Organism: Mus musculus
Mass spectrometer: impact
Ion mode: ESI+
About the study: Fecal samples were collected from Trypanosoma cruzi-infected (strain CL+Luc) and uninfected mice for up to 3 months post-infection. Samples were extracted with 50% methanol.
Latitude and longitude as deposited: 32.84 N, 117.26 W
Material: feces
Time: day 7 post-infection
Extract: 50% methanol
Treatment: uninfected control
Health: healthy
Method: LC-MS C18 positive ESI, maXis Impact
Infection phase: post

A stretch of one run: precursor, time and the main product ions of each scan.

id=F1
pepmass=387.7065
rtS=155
• 70.072 → 14
• 84.050 → 15
• 84.087 → 17
• 86.103 → 28
• 87.062 → 13
• 102.060 → 16
• 129.106 → 25
• 130.090 → 25
• 141.072 → 12
• 143.049 → 18
• 147.118 → 45
• 157.102 → 12
• 167.085 → 14
• 197.133 → 15
• 201.128 → 26
• 239.106 → 14
• 244.170 → 100
• 331.200 → 23

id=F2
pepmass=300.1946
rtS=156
• 70.071 → 34
• 72.087 → 7
• 84.049 → 8
• 84.088 → 14
• 86.102 → 16
• 102.060 → 7
• 110.076 → 14
• 116.076 → 14
• 129.108 → 11
• 130.093 → 15
• 136.067 → 100
• 137.067 → 16
• 141.107 → 16
• 147.117 → 10
• 162.059 → 8
• 175.124 → 12
• 229.157 → 49
• 236.131 → 8

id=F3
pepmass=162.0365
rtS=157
• 79.061 → 4
• 89.044 → 31
• 105.049 → 5
• 106.070 → 8
• 107.055 → 11
• 116.054 → 100
• 117.061 → 17
• 128.027 → 4
• 133.056 → 8
• 134.064 → 35
• 144.050 → 65
• 145.055 → 8
• 146.066 → 7
• 148.010 → 6
• 148.043 → 7

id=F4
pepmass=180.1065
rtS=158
• 77.044 → 3
• 91.060 → 5
• 93.076 → 8
• 95.055 → 3
• 103.060 → 44
• 104.054 → 5
• 105.048 → 6
• 107.041 → 4
• 116.053 → 3
• 120.086 → 100
• 121.071 → 11
• 121.088 → 8
• 161.048 → 4
• 162.061 → 5
• 176.983 → 4

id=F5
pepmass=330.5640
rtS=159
• 144.050 → 5
• 162.060 → 100
• 163.063 → 9
• 190.054 → 5
• 192.038 → 5
• 202.021 → 9
• 208.065 → 4
• 210.048 → 8
• 220.032 → 8
• 228.058 → 6
• 236.029 → 4
• 238.042 → 13
• 246.011 → 7
• 254.037 → 6
• 256.052 → 12
• 264.021 → 18
• 282.032 → 34
• 300.043 → 5

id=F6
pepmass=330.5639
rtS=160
• 134.065 → 4
• 144.049 → 5
• 162.060 → 100
• 163.062 → 9
• 190.054 → 5
• 192.038 → 5
• 202.022 → 8
• 208.065 → 5
• 210.048 → 8
• 220.032 → 10
• 228.058 → 6
• 238.043 → 14
• 246.011 → 8
• 254.037 → 7
• 256.053 → 13
• 264.021 → 18
• 282.032 → 37
• 300.043 → 5

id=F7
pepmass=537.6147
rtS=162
• 162.059 → 100
• 163.063 → 11
• 190.054 → 33
• 191.057 → 5
• 208.064 → 52
• 209.068 → 6
• 236.043 → 5
• 246.011 → 7
• 264.021 → 22
• 282.032 → 50
• 283.035 → 6
• 300.042 → 9
• 453.063 → 69
• 454.066 → 19
• 455.067 → 4
• 471.072 → 22
• 472.074 → 7

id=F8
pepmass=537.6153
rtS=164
• 162.059 → 100
• 163.062 → 10
• 190.054 → 32
• 191.056 → 3
• 208.064 → 45
• 209.069 → 6
• 236.044 → 3
• 246.011 → 7
• 264.021 → 17
• 282.031 → 47
• 283.034 → 5
• 300.041 → 7
• 328.038 → 4
• 453.063 → 62
• 454.066 → 15
• 471.073 → 22
• 472.076 → 5

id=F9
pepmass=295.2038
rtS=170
• 84.086 → 22
• 86.103 → 21
• 91.061 → 16
• 107.055 → 57
• 110.077 → 19
• 119.055 → 17
• 120.087 → 36
• 129.107 → 10
• 130.092 → 13
• 136.080 → 100
• 149.065 → 11
• 150.081 → 20
• 161.112 → 15
• 162.059 → 15
• 206.121 → 79
• 226.048 → 13
• 252.050 → 12
• 278.180 → 33

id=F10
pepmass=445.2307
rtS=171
• 70.072 → 23
• 72.088 → 11
• 86.103 → 29
• 129.105 → 12
• 136.080 → 40
• 141.106 → 10
• 156.108 → 10
• 159.081 → 9
• 162.059 → 14
• 177.059 → 20
• 183.114 → 10
• 183.155 → 9
• 201.127 → 51
• 217.122 → 100
• 218.126 → 10
• 229.157 → 12
• 237.126 → 29
• 442.279 → 24

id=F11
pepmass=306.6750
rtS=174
• 70.072 → 54
• 84.086 → 19
• 86.102 → 57
• 110.076 → 100
• 112.093 → 54
• 120.086 → 23
• 129.107 → 18
• 137.065 → 25
• 137.112 → 24
• 170.100 → 25
• 175.124 → 17
• 176.085 → 21
• 220.185 → 29
• 221.109 → 18
• 221.168 → 36
• 264.210 → 49
• 266.187 → 17
• 305.159 → 35

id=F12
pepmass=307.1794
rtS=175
• 70.072 → 100
• 84.086 → 26
• 86.103 → 39
• 110.076 → 44
• 112.092 → 77
• 120.085 → 15
• 136.082 → 11
• 137.065 → 27
• 146.031 → 22
• 170.100 → 21
• 175.124 → 21
• 203.037 → 16
• 220.185 → 11
• 221.047 → 12
• 221.168 → 19
• 264.211 → 25
• 266.188 → 15
• 307.182 → 19

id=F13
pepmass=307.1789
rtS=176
• 70.071 → 100
• 84.087 → 14
• 86.103 → 21
• 110.076 → 31
• 112.092 → 75
• 120.085 → 7
• 128.075 → 12
• 129.106 → 8
• 137.065 → 29
• 147.115 → 7
• 162.059 → 8
• 175.123 → 9
• 201.127 → 8
• 203.038 → 13
• 221.047 → 9
• 264.211 → 11
• 305.160 → 9
• 307.178 → 20

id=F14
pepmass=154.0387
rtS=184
• 56.973 → 5
• 102.053 → 5
• 128.054 → 65
• 129.062 → 100
• 130.070 → 30
• 132.049 → 35
• 133.058 → 8
• 146.065 → 61

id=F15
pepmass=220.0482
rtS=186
• 91.059 → 7
• 107.054 → 23
• 118.071 → 7
• 120.085 → 7
• 121.070 → 6
• 128.054 → 41
• 129.056 → 6
• 130.069 → 8
• 146.064 → 100
• 147.068 → 11
• 156.060 → 18
• 162.061 → 6
• 169.032 → 7
• 174.024 → 14
• 184.011 → 14
• 186.028 → 9
• 202.021 → 43
• 204.039 → 14

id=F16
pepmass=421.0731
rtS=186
• 84.087 → 10
• 86.103 → 14
• 116.076 → 9
• 120.087 → 22
• 129.107 → 10
• 130.091 → 12
• 136.080 → 27
• 146.065 → 16
• 230.018 → 21
• 238.042 → 11
• 248.026 → 44
• 266.037 → 100
• 267.040 → 14
• 275.218 → 11
• 276.200 → 34
• 284.046 → 12
• 321.221 → 17
• 339.230 → 36

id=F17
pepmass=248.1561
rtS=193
• 84.087 → 14
• 91.060 → 9
• 103.059 → 6
• 107.054 → 13
• 112.117 → 22
• 113.076 → 12
• 119.055 → 7
• 120.062 → 9
• 129.144 → 5
• 131.054 → 11
• 155.123 → 59
• 179.090 → 7
• 182.077 → 7
• 207.085 → 6
• 210.072 → 15
• 211.077 → 5
• 225.095 → 100
• 226.098 → 13

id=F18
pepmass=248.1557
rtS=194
• 84.087 → 14
• 91.060 → 9
• 103.059 → 6
• 104.067 → 6
• 107.054 → 13
• 112.117 → 24
• 113.076 → 13
• 119.054 → 8
• 120.062 → 10
• 131.054 → 11
• 155.122 → 61
• 179.090 → 8
• 182.077 → 8
• 197.100 → 5
• 207.085 → 5
• 210.072 → 17
• 225.095 → 100
• 226.098 → 14

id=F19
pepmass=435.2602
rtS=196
• 70.072 → 34
• 72.088 → 26
• 86.102 → 82
• 120.086 → 50
• 129.106 → 47
• 130.091 → 25
• 136.081 → 34
• 147.118 → 36
• 185.169 → 88
• 199.111 → 79
• 204.138 → 54
• 215.142 → 33
• 227.106 → 100
• 301.155 → 41
• 303.113 → 22
• 318.180 → 41
• 329.184 → 25
• 431.264 → 27

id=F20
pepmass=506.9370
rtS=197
• 70.072 → 37
• 86.102 → 65
• 120.085 → 25
• 136.080 → 54
• 141.107 → 17
• 155.121 → 23
• 177.107 → 25
• 195.080 → 26
• 200.145 → 35
• 201.128 → 37
• 221.097 → 22
• 229.122 → 18
• 247.114 → 22
• 279.136 → 100
• 280.138 → 22
• 289.142 → 30
• 342.168 → 33
• 374.194 → 25

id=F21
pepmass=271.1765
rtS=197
• 84.087 → 13
• 107.054 → 100
• 108.058 → 9
• 112.117 → 36
• 113.075 → 10
• 121.069 → 13
• 135.048 → 17
• 148.056 → 7
• 149.064 → 7
• 150.072 → 44
• 155.122 → 43
• 163.079 → 16
• 165.096 → 19
• 191.074 → 39
• 206.121 → 12
• 211.038 → 7
• 223.030 → 12
• 241.042 → 11

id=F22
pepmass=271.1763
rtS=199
• 84.087 → 18
• 107.054 → 100
• 108.058 → 9
• 112.117 → 35
• 113.076 → 10
• 121.070 → 12
• 129.143 → 6
• 134.078 → 5
• 135.049 → 19
• 148.057 → 6
• 150.072 → 51
• 151.078 → 7
• 155.123 → 46
• 156.126 → 5
• 163.080 → 20
• 165.096 → 20
• 191.074 → 39
• 206.122 → 11

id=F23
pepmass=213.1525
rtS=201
• 79.061 → 13
• 81.075 → 4
• 83.055 → 6
• 91.059 → 7
• 93.075 → 30
• 95.055 → 3
• 97.070 → 6
• 105.049 → 6
• 105.076 → 6
• 107.091 → 22
• 131.090 → 3
• 133.106 → 12
• 135.121 → 100
• 136.126 → 7
• 149.137 → 8
• 153.132 → 4

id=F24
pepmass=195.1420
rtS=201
• 79.060 → 21
• 83.055 → 6
• 91.061 → 12
• 93.076 → 34
• 105.050 → 17
• 105.073 → 9
• 107.058 → 5
• 107.091 → 23
• 111.087 → 6
• 128.056 → 6
• 129.056 → 7
• 133.105 → 14
• 134.102 → 5
• 135.050 → 10
• 135.122 → 100
• 136.124 → 11
• 146.066 → 6
• 174.987 → 6

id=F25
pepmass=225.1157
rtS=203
• 91.061 → 20
• 93.074 → 6
• 105.076 → 7
• 107.054 → 22
• 108.059 → 12
• 109.065 → 7
• 109.106 → 8
• 116.052 → 10
• 117.057 → 8
• 119.090 → 38
• 133.105 → 13
• 135.067 → 12
• 137.101 → 33
• 145.052 → 10
• 162.060 → 30
• 163.063 → 100
• 167.075 → 13
• 174.988 → 11

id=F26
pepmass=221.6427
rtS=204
• 72.088 → 3
• 105.049 → 4
• 107.054 → 100
• 108.058 → 6
• 116.055 → 4
• 121.070 → 4
• 134.065 → 6
• 144.049 → 9
• 148.044 → 3
• 162.059 → 44
• 163.064 → 4
• 206.122 → 22

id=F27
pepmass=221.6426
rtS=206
• 72.087 → 4
• 105.050 → 4
• 107.055 → 100
• 108.057 → 6
• 116.054 → 5
• 121.069 → 6
• 134.065 → 5
• 144.050 → 8
• 162.060 → 42
• 206.121 → 25

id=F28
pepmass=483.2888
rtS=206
• 70.072 → 24
• 86.102 → 19
• 120.085 → 19
• 136.080 → 39
• 147.118 → 28
• 169.138 → 31
• 185.097 → 49
• 187.149 → 59
• 197.132 → 38
• 213.091 → 43
• 215.142 → 21
• 246.184 → 23
• 294.185 → 41
• 296.127 → 54
• 314.137 → 28
• 393.252 → 23
• 442.305 → 30
• 481.264 → 100

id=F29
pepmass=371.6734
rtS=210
• 70.071 → 30
• 86.103 → 35
• 110.076 → 100
• 111.060 → 13
• 116.075 → 12
• 120.085 → 55
• 121.049 → 16
• 153.071 → 48
• 154.066 → 13
• 171.026 → 15
• 181.064 → 17
• 181.101 → 19
• 197.132 → 21
• 217.137 → 75
• 218.141 → 17
• 233.163 → 13
• 243.137 → 25
• 245.132 → 27

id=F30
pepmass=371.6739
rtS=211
• 70.071 → 26
• 84.049 → 11
• 84.086 → 12
• 86.103 → 56
• 110.076 → 100
• 111.061 → 11
• 116.075 → 16
• 120.085 → 55
• 121.048 → 13
• 136.081 → 14
• 153.071 → 47
• 175.120 → 11
• 181.067 → 16
• 197.132 → 19
• 215.142 → 17
• 217.138 → 72
• 243.138 → 11
• 245.131 → 31
